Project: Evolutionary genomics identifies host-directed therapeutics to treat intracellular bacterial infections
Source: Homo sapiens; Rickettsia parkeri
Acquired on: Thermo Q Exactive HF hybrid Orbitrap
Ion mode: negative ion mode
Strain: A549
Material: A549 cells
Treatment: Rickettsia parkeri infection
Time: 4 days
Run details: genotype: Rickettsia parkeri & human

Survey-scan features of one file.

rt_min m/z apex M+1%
9.78 283.1048 1.5e5 -
9.79 87.0087 4.3e5 -
9.79 190.9732 1.7e5 -
9.80 202.1197 1.0e6 12
9.80 241.0941 1.4e5 -
9.80 378.0127 1.0e5 -
9.80 275.1251 1.7e5 -
9.80 300.0966 1.6e5 -
9.80 497.0236 1.2e5 -
9.81 132.8678 4.7e5 -
9.81 96.9518 4.2e5 -
9.81 90.9875 2.7e5 -
9.81 190.9706 2.4e5 -
9.81 237.8975 1.6e5 -
9.81 390.9005 1.6e5 -
9.81 136.8630 1.5e5 -
9.81 191.0655 1.4e5 -
9.81 191.0113 1.3e5 -
9.81 378.9814 1.2e5 -
9.81 191.0095 1.2e5 -
9.82 454.9766 5.8e5 7
9.82 372.1178 3.6e5 10
9.82 134.8650 3.3e5 -
9.82 519.0524 3.0e5 14
9.82 412.8824 2.0e5 -
9.82 260.1363 1.4e5 -
9.82 476.9587 1.0e5 -
9.83 216.9284 3.0e5 -
9.83 314.9055 2.4e5 -
9.83 713.8466 1.3e5 79
9.83 273.1570 1.2e5 -
9.83 91.0080 1.0e5 -
9.83 593.0893 1.3e5 -
9.83 287.1473 9.9e4 -
9.84 126.9049 8.0e5 -
9.84 290.9677 5.5e5 6
9.84 431.0362 4.0e5 10
9.84 388.9448 1.7e5 -
9.84 533.1057 9.2e4 -
9.85 111.0087 5.8e5 -
9.85 187.9418 5.1e5 -
9.85 232.9315 4.3e5 18
9.85 96.9528 3.1e5 -
9.85 229.9371 2.1e5 -
9.85 377.0129 1.2e5 -
9.85 380.9395 1.1e5 -
9.85 656.0420 2.1e5 20
9.85 308.0988 1.9e5 -
9.85 159.9652 1.1e5 -
9.85 62.0081 1.1e5 -
9.86 319.0369 4.3e5 10
9.87 232.1302 5.4e5 10
9.87 354.0614 5.0e5 12
9.87 114.9330 3.9e5 -
9.87 298.9301 2.6e5 -
9.87 210.9141 1.6e5 -
9.87 259.1411 1.2e5 -
9.87 233.9299 1.1e5 -
9.87 530.1729 1.1e5 -
9.87 288.1314 1.9e5 -
9.87 370.9787 1.8e5 -
9.87 752.2475 1.5e5 26
9.88 621.0378 3.4e5 20
9.89 269.0891 1.8e5 -
9.90 613.1398 4.8e5 29
9.90 402.9951 9.7e4 -
9.91 151.5187 5.8e5 -
9.91 628.0568 5.0e5 20
9.91 151.5227 4.3e5 -
9.91 260.1251 3.7e5 14
9.91 67.4540 2.9e5 -
9.91 239.0165 2.1e5 -
9.91 151.7695 1.2e5 -
9.91 706.0004 9.8e4 -
9.92 704.0520 7.2e5 19
9.92 96.9869 3.2e5 -
9.92 633.0343 1.6e5 43
9.92 605.7824 1.5e5 176
9.92 289.1152 1.1e5 -
9.92 248.0775 4.7e5 11
9.92 726.0345 1.8e5 17
9.93 202.0720 1.3e5 -
9.94 282.9624 6.9e5 -
9.94 176.9359 6.5e5 -
9.94 292.9235 5.9e5 -
9.94 370.9786 3.6e5 -
9.94 216.9284 2.5e5 -
9.94 314.9054 1.9e5 -
9.94 412.8829 1.4e5 -
9.95 111.0087 4.6e5 -
9.95 377.0128 2.1e5 26
9.95 237.8974 1.3e5 -
9.95 320.0622 1.1e5 -
9.95 380.9395 1.1e5 -
9.96 87.0087 4.1e5 -
9.96 232.9312 3.0e5 -
9.96 68.9957 9.6e4 -
9.96 237.8881 3.4e5 -
9.96 91.0200 3.0e5 -
9.96 356.9891 1.9e5 -
9.96 283.9568 1.7e5 -
9.96 229.9370 1.7e5 -
9.96 284.9574 1.2e5 -
9.96 91.0002 1.1e5 -
9.97 187.9418 3.6e5 -
9.97 176.9168 2.6e5 -
9.97 319.1624 2.1e5 -
9.97 449.1528 1.6e5 -
9.98 216.9094 5.8e5 -
9.98 195.9268 3.8e5 -
9.98 97.9594 3.3e5 -
9.98 136.8630 1.8e5 -
9.98 196.8850 1.3e5 -
9.98 633.0070 1.2e5 -
9.98 314.8771 1.0e5 -
9.98 288.9872 5.8e5 -
9.98 132.8678 5.3e5 -
9.98 134.8651 4.0e5 -
9.98 264.9425 2.8e5 -
9.99 284.9487 2.2e5 -
9.99 164.9474 1.3e5 -
10.00 216.9187 2.6e5 -
10.00 314.8959 1.7e5 -
10.00 292.9140 1.3e5 -
10.01 314.9057 1.5e5 -
10.01 78.9590 1.2e6 -
10.01 292.9236 3.1e5 -
10.01 216.9283 2.1e5 -
10.02 282.9621 4.0e5 -
10.02 370.9791 3.8e5 -
10.02 91.0194 3.2e5 -
10.02 377.0128 2.2e5 16
10.03 296.0380 4.5e5 10
10.03 685.0065 1.9e5 18
10.03 78.9590 1.0e6 -
10.03 191.0666 1.6e5 -
10.04 62.7840 9.5e5 -
10.04 126.9049 9.1e5 -
10.04 663.0239 4.5e5 20
10.04 751.0407 1.0e5 32
10.05 62.7848 8.0e5 -
10.05 621.0379 6.6e5 20
10.05 587.0302 4.5e5 16
10.05 141.2622 3.6e5 -
10.05 141.2657 2.7e5 -
10.05 564.7931 2.6e5 110
10.05 62.8955 1.5e5 -
10.05 190.9695 1.4e5 -
10.05 592.0086 1.3e5 28
10.05 185.9890 1.1e5 -
10.05 664.9731 1.0e5 -
10.05 89.0245 1.2e6 -
10.05 576.0327 2.6e5 42
10.05 421.1233 1.2e5 -
10.05 390.9820 1.1e5 -
10.05 625.0211 1.1e5 54
10.05 445.0156 9.6e4 -
10.06 273.0018 4.4e5 8
10.06 633.0231 3.1e5 30
10.06 90.9871 2.6e5 -
10.08 320.0623 1.6e5 -
10.08 159.0142 1.6e5 -
10.08 357.0004 1.5e5 -
10.08 275.0176 1.4e5 -
10.08 536.0692 1.2e5 17
10.10 588.0755 7.6e5 19
10.10 523.0583 2.4e5 17
10.10 447.0489 1.3e5 26
10.11 61.9883 7.8e5 -
10.11 91.0203 2.0e5 -
10.11 96.9879 1.8e5 -
10.12 210.9500 7.8e5 12
10.12 114.9886 5.7e5 11
10.12 353.0046 5.5e5 8
10.12 130.9836 5.1e5 13
10.12 164.9444 1.9e5 15
10.12 272.9590 5.0e5 28
10.12 640.1409 2.3e5 27
10.12 278.9247 1.4e5 -
10.12 192.9392 1.2e5 -
10.12 304.9088 1.1e5 18
10.12 262.9215 1.7e5 14
10.12 96.9720 1.5e5 -
10.12 226.9660 1.5e5 18
10.15 126.9050 9.3e5 -
10.15 78.9590 8.0e5 -
10.15 96.9868 2.0e5 -
10.15 504.0696 9.2e4 33
10.16 633.1132 5.7e5 43
10.16 306.0765 3.4e5 9
10.16 67.9060 3.0e5 -
10.16 177.0338 2.1e5 -
10.16 652.0471 1.9e5 25
10.16 67.9072 1.8e5 -
10.16 320.0623 1.8e5 16
10.16 195.0509 1.4e5 -
10.16 580.0794 1.4e5 23
10.16 111.0087 1.4e5 -
10.16 247.0395 1.4e5 -
10.16 152.7864 1.1e5 -
